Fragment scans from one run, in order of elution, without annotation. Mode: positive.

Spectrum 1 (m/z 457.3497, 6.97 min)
66.957  9
108.054  7
147.117  6
170.001  7
193.032  7
224.830  7
235.140  7
267.138  6
289.050  6
337.157  6
393.114  7
416.498  7
420.174  7
425.178  8
455.267  7
455.298  6
455.336  8
457.347  100

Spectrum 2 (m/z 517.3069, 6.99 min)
117.067  8
153.059  9
175.104  7
178.143  6
182.126  7
187.067  6
252.276  7
262.216  6
264.137  6
269.083  7
305.209  8
366.242  11
371.932  7
379.187  8
381.201  6
391.222  7
407.184  9
517.307  100

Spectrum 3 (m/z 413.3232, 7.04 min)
95.090  6
149.045  6
207.171  8
233.154  6
252.121  6
271.155  6
283.138  7
311.182  6
337.190  6
345.227  6
347.214  6
353.133  6
361.186  7
369.187  7
369.246  6
393.150  6
399.811  6
413.321  100

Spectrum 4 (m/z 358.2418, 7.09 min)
62.069  15
122.101  15
194.092  16
219.025  15
220.932  16
238.073  19
238.165  22
259.119  21
281.199  17
290.161  16
307.091  18
309.114  18
328.259  47
329.270  22
339.207  17
355.285  60
356.281  70
358.245  100

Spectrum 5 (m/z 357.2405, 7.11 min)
129.072  7
159.015  5
218.148  6
220.933  7
245.132  7
251.080  8
286.039  7
296.107  6
297.286  6
309.114  5
311.108  5
316.903  5
318.876  6
328.259  10
354.211  9
355.225  9
355.282  39
357.239  100

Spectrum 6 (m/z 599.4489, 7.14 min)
145.101  9
263.117  9
277.142  19
280.256  9
282.278  9
291.162  9
333.236  10
339.134  15
346.156  9
398.905  9
437.402  10
516.304  9
553.403  10
565.099  9
568.255  10
573.066  11
597.283  17
599.451  100

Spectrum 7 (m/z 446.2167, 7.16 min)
181.024  4
228.811  4
235.171  3
275.303  3
333.193  3
337.230  3
344.876  4
354.137  3
376.197  4
383.771  4
390.801  3
412.022  3
413.724  3
426.234  4
428.414  3
443.333  26
444.335  24
446.214  100

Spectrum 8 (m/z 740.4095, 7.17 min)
142.088  11
218.115  10
220.101  12
262.916  9
286.104  19
292.287  9
359.200  19
381.189  9
382.255  9
399.188  13
400.192  13
406.052  12
498.255  47
499.267  20
536.643  9
577.224  9
721.349  9
740.406  100

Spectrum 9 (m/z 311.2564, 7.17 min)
152.016  24
198.057  30
208.081  24
213.066  22
213.086  32
229.109  34
237.122  35
245.119  82
250.106  35
251.117  41
258.122  38
259.121  57
266.126  33
267.135  26
275.129  43
292.175  100
293.177  32
311.255  43

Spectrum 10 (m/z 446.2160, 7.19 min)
145.108  3
185.958  3
220.074  5
231.074  3
254.148  3
300.034  3
327.733  3
338.679  3
347.234  3
366.212  3
397.229  3
415.994  3
416.746  3
422.224  3
436.256  3
443.334  9
444.336  9
446.216  100

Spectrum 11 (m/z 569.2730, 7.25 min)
231.916  9
252.268  26
264.270  100
265.267  11
266.309  9
282.277  28
285.239  12
314.354  9
429.264  10
520.499  12
532.508  23
533.509  10
549.484  12
550.523  94
551.523  41
555.334  10
567.294  14
569.279  25

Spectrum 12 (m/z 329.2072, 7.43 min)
107.086  4
111.117  2
119.085  3
133.115  3
147.117  2
149.096  2
156.063  2
213.159  2
216.206  2
227.128  2
229.094  3
233.097  2
251.837  2
259.120  2
259.802  2
262.004  2
309.202  3
329.207  100

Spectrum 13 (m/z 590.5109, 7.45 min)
283.195  3
307.225  100
308.229  21
309.231  3
446.334  14
446.838  7
447.338  5
590.511  8

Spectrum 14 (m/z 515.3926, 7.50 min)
163.039  9
223.076  7
288.171  8
316.131  9
317.187  8
347.192  8
364.219  7
384.247  8
396.444  8
414.178  7
429.255  8
445.198  8
502.250  8
507.949  7
512.773  7
513.296  7
513.370  14
515.392  100

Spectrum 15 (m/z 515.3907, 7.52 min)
166.090  9
239.236  6
253.222  6
285.242  7
374.281  6
387.241  9
409.303  5
435.206  7
436.710  7
457.162  5
475.028  6
492.808  5
496.383  6
502.295  7
503.272  6
506.694  6
513.366  8
515.390  100

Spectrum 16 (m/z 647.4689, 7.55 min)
126.987  10
219.892  9
251.124  13
325.231  9
331.226  15
332.227  15
381.264  13
384.251  10
386.302  10
420.228  10
498.902  12
511.234  10
527.183  10
554.711  10
603.320  10
644.476  11
645.342  10
647.473  100

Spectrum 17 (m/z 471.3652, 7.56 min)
109.101  6
164.082  7
167.040  7
192.038  7
205.084  7
233.215  6
266.147  6
315.237  7
328.714  7
355.183  7
369.205  6
373.197  7
395.747  7
425.795  8
435.343  7
446.272  8
469.276  8
471.366  100

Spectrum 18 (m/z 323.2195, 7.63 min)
111.123  6
119.082  7
125.074  7
192.048  8
194.084  9
217.225  6
238.128  6
254.170  7
262.223  6
286.989  7
293.205  10
297.744  6
303.759  7
303.790  7
312.101  7
313.733  7
321.238  9
323.220  100

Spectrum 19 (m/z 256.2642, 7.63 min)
116.112  6
149.127  7
157.084  7
168.921  6
176.104  5
188.898  7
195.108  6
195.915  6
199.807  7
216.979  5
219.030  6
223.138  5
232.929  6
246.124  7
246.168  7
254.158  7
254.249  7
256.263  100

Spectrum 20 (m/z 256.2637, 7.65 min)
100.112  2
111.121  2
119.084  2
136.061  2
142.027  2
166.963  2
169.104  2
180.992  2
186.819  3
191.178  2
204.115  2
215.748  2
216.937  2
229.085  2
240.237  2
246.159  2
247.294  2
256.263  100

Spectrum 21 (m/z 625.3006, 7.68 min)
373.231  2
421.239  2
465.236  4
479.242  7
480.246  6
481.259  3
503.241  2
533.262  2
537.253  3
538.901  2
552.272  17
553.279  7
554.288  3
565.278  7
566.284  6
567.294  2
622.845  2
625.302  100

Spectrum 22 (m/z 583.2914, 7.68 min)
235.137  10
327.186  6
409.197  6
410.234  6
421.241  13
423.216  15
424.215  7
467.233  6
481.227  8
495.237  8
496.250  9
528.270  7
553.280  8
554.234  7
555.269  12
556.271  14
581.310  26
583.290  100

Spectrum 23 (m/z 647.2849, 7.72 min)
109.101  8
149.147  9
242.073  7
331.224  9
332.234  10
335.257  100
336.258  21
420.231  7
433.453  7
487.467  18
488.464  10
503.308  7
506.232  8
515.879  8
573.247  9
644.308  8
644.486  9
647.288  41

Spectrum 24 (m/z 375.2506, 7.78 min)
164.079  14
165.054  16
205.082  21
205.120  16
244.140  17
246.159  81
249.147  42
278.147  15
287.161  47
288.165  18
288.204  80
289.163  12
305.179  15
320.187  13
357.239  23
358.249  15
373.230  14
375.250  100

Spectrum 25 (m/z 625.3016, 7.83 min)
273.154  10
465.230  22
472.230  14
479.241  32
480.251  13
489.020  12
493.275  11
506.231  10
524.354  10
550.261  15
552.274  54
553.274  52
554.285  12
565.281  27
566.281  10
608.479  12
622.396  14
625.302  100

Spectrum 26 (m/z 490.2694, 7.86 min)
161.098  9
187.031  8
199.174  8
205.017  10
266.111  9
313.264  8
319.676  9
383.334  8
421.137  8
421.828  8
424.903  9
441.861  9
457.289  7
460.273  9
468.052  8
487.475  8
488.064  8
490.269  100

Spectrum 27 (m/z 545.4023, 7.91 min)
166.064  8
186.928  10
247.084  10
255.053  9
263.126  8
305.172  12
307.230  10
346.307  11
376.216  10
384.254  9
424.226  10
470.237  8
476.251  11
500.008  9
507.500  11
514.992  13
543.356  13
545.400  100

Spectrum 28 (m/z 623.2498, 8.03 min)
313.187  4
351.251  5
459.440  7
460.436  6
477.230  7
478.230  6
491.207  13
492.213  7
492.245  8
501.226  6
502.228  6
519.239  9
536.242  22
537.244  7
545.212  5
552.268  5
564.218  5
623.250  100

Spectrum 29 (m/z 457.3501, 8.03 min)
147.117  6
211.037  8
213.074  7
221.062  9
260.046  8
261.080  8
310.323  8
312.771  9
336.208  7
337.209  16
358.326  7
392.854  8
395.216  8
395.363  9
409.195  7
420.362  7
426.686  9
457.347  100

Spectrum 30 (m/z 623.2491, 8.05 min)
172.136  10
313.193  13
357.230  11
447.248  12
459.436  12
460.446  14
477.229  18
491.207  57
492.206  19
492.255  21
493.249  10
536.243  39
537.233  13
545.221  14
551.266  22
552.255  16
563.225  11
623.248  100

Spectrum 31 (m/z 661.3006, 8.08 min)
211.149  5
226.951  6
314.166  5
333.239  100
334.242  17
335.246  7
349.217  13
351.256  6
352.248  5
497.230  5
529.256  5
539.246  5
551.262  6
573.245  13
574.240  13
657.450  6
658.461  5
661.298  22

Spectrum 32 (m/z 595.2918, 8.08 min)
245.228  9
263.135  10
313.274  52
314.274  10
337.275  10
339.283  9
360.247  10
408.254  9
435.215  9
436.210  9
508.245  16
539.289  12
567.253  10
567.289  11
568.297  10
576.502  10
585.843  10
595.289  100

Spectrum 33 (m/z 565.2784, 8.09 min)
252.271  15
264.268  56
265.274  13
281.246  10
311.256  13
362.933  13
366.265  12
384.238  10
411.258  11
433.241  15
491.218  16
492.254  21
493.243  10
532.510  29
544.499  14
550.519  25
551.509  19
565.277  100

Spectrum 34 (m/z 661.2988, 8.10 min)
329.140  10
333.131  9
333.240  100
334.246  32
351.246  18
353.875  9
379.273  10
384.161  10
391.194  9
411.258  9
435.185  10
438.846  10
503.187  11
520.632  9
553.281  11
573.249  18
657.456  13
661.298  35

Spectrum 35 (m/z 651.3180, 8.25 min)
460.227  5
500.221  7
546.260  11
547.269  10
572.419  5
573.244  7
577.274  6
592.318  7
605.266  5
607.288  5
619.278  11
620.287  5
634.502  5
647.441  6
648.439  6
649.418  8
649.464  6
651.319  100

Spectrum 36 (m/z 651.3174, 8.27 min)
194.081  5
226.950  7
502.256  8
508.380  5
546.261  8
547.261  9
563.282  6
573.242  7
577.283  5
579.256  6
592.305  5
609.299  5
619.287  6
622.805  5
635.445  5
641.596  5
647.428  5
651.315  100

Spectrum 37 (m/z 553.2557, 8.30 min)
136.115  8
161.133  7
264.274  11
301.187  6
339.732  7
375.218  8
410.279  7
410.738  8
418.879  7
429.190  7
430.733  6
508.102  7
529.819  7
539.372  7
544.850  7
550.514  8
551.355  7
553.259  100

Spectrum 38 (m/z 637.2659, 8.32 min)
446.242  2
477.228  3
479.243  2
491.209  14
492.213  6
493.216  2
501.229  3
502.235  2
519.236  2
520.246  2
536.243  13
537.247  9
552.270  3
553.273  2
563.228  4
564.239  3
579.302  2
637.266  100

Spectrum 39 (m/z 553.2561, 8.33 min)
59.014  7
197.152  8
264.272  9
282.285  7
335.271  7
344.012  8
376.364  8
397.202  9
406.173  7
421.191  9
459.685  7
465.245  6
533.504  7
550.355  7
550.493  7
551.457  7
551.701  7
553.255  100

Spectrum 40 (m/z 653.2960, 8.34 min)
226.968  30
296.176  30
321.191  31
507.201  38
517.219  34
535.229  42
538.000  33
547.197  36
551.202  40
552.242  100
553.237  53
580.255  38
583.419  33
587.266  45
622.261  35
636.310  31
650.439  34
651.265  32

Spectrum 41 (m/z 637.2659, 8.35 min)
433.231  1
477.229  5
478.231  3
491.208  12
492.214  6
493.261  1
501.228  3
502.234  3
503.233  2
519.237  3
521.213  2
536.242  13
537.245  12
552.270  2
563.230  5
564.238  4
593.276  1
637.267  100

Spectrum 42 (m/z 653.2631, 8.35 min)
475.233  6
480.219  9
506.196  6
507.205  14
508.243  6
517.223  11
537.213  8
547.177  7
552.235  51
553.236  15
565.201  6
578.246  6
579.215  11
580.217  6
580.254  9
609.273  7
651.313  10
653.262  100

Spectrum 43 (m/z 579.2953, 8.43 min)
95.084  2
237.192  2
433.240  4
434.244  3
461.264  6
478.234  2
489.288  2
491.243  5
492.249  18
493.257  4
494.259  3
507.273  3
551.260  8
552.262  3
562.515  2
563.526  2
576.485  3
579.295  100

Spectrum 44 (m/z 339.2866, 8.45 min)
123.114  5
132.991  11
151.041  10
192.907  6
219.169  6
224.144  8
230.285  8
246.118  6
251.865  5
292.151  5
299.896  6
302.743  7
306.753  7
318.055  5
337.232  5
337.258  7
339.288  100

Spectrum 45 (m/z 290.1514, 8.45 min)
203.106  12
204.114  11
209.107  16
217.122  24
218.130  45
223.122  38
224.132  15
230.129  22
232.128  82
238.128  13
244.126  21
246.128  69
253.134  100
255.130  19
258.127  11
260.141  39
267.148  83
290.152  21

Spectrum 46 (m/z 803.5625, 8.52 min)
127.043  3
147.114  3
185.149  3
198.097  3
271.141  2
304.172  3
313.289  3
314.276  3
468.233  2
480.038  3
497.306  11
547.319  4
548.320  4
569.119  2
596.373  3
713.228  3
801.547  5
803.566  100

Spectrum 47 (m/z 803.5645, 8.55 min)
172.039  3
203.054  3
205.987  3
226.956  4
497.307  13
499.316  3
547.320  6
548.322  7
594.314  4
650.149  4
695.207  4
754.454  4
797.972  4
799.039  3
800.570  5
801.489  4
801.548  5
803.565  100

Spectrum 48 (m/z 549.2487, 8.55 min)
160.119  4
264.265  4
357.128  4
378.242  4
433.256  4
438.250  6
462.246  6
476.220  4
478.348  5
479.237  5
494.265  4
520.209  8
521.217  4
521.252  19
522.256  12
523.262  6
547.342  6
549.249  100

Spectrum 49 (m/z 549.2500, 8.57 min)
213.810  3
264.262  4
310.951  3
384.262  4
397.259  4
397.769  3
436.227  4
465.322  3
477.273  3
490.240  5
520.541  3
521.254  5
522.254  6
533.505  3
534.233  3
547.352  4
547.429  6
549.250  100

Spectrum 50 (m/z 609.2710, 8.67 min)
226.955  4
418.177  3
435.218  7
463.206  8
477.231  6
478.227  6
522.243  4
535.217  3
536.238  4
549.234  3
550.255  23
551.260  12
570.350  3
591.248  3
607.248  4
607.286  4
607.402  4
609.269  100

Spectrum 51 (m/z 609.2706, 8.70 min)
435.221  4
451.244  3
463.209  3
477.231  6
478.226  6
479.232  3
492.259  2
535.228  3
550.254  17
551.257  7
551.315  2
552.262  3
574.437  3
591.262  2
591.427  2
606.380  2
607.245  2
609.270  100

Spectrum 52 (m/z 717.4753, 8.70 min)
140.079  4
239.161  3
285.178  3
301.222  3
313.088  3
382.804  3
415.264  3
443.276  3
446.345  3
483.384  3
492.781  3
521.261  3
635.387  3
662.313  3
699.290  3
702.486  3
715.432  7
717.474  100

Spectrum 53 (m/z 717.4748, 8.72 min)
134.116  6
157.968  5
185.153  6
187.119  6
303.187  6
389.194  5
397.166  5
448.299  6
459.984  6
463.216  7
545.760  6
641.394  5
667.344  6
687.614  5
714.499  6
715.015  5
715.196  5
717.474  100

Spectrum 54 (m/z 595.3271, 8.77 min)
95.086  7
245.229  6
263.235  7
313.276  33
314.276  13
331.211  7
337.273  19
338.277  8
421.239  6
422.244  6
508.286  10
567.296  7
575.502  14
576.505  7
577.521  7
592.523  6
593.349  8
595.327  100

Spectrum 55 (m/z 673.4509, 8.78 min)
135.050  7
187.162  7
213.144  6
220.928  6
239.143  8
291.131  6
314.276  6
331.212  6
368.237  7
418.234  7
447.317  6
516.340  7
552.265  6
634.586  6
665.662  6
669.978  6
670.957  6
673.445  100

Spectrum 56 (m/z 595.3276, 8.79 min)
313.274  16
314.283  4
337.272  10
338.277  3
421.245  7
422.241  3
435.245  4
476.261  3
493.258  5
494.267  5
508.285  9
509.273  3
509.317  3
567.291  8
568.306  3
575.507  5
592.529  4
595.326  100

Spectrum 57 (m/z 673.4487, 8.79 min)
174.029  3
185.125  3
209.202  3
266.283  3
303.235  3
318.215  3
354.219  3
397.776  3
438.258  3
461.307  3
568.833  3
572.427  3
603.285  3
603.500  3
633.278  3
670.462  3
670.965  3
673.446  100

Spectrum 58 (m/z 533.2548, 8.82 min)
119.088  2
435.252  4
446.251  3
447.225  5
448.221  2
460.220  3
461.272  3
462.268  4
474.241  8
475.238  3
504.218  2
505.259  5
506.234  5
506.263  3
507.274  9
530.527  3
531.375  2
533.254  100

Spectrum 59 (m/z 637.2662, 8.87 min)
339.009  9
348.181  9
353.306  12
362.929  21
491.211  9
501.226  19
502.232  9
504.216  11
519.241  12
520.235  9
536.243  15
537.242  21
539.261  10
545.221  11
563.222  9
564.232  25
619.263  11
637.265  100

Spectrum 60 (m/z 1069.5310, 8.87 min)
150.089  6
273.250  7
331.158  6
362.925  11
399.132  7
437.201  6
492.940  6
494.236  6
533.253  46
534.262  20
535.269  100
536.272  36
537.273  17
560.543  7
664.416  6
966.119  9
999.285  6
1033.434  7

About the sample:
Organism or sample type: Cyanobacteria
Acquired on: maXis
Study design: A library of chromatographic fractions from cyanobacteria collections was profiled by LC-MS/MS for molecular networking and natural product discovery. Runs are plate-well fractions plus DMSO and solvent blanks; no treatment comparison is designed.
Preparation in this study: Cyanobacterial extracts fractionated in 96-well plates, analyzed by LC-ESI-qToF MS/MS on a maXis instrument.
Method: LC-ESI-qToF MS/MS, maXis
Title: Cyanobacteria
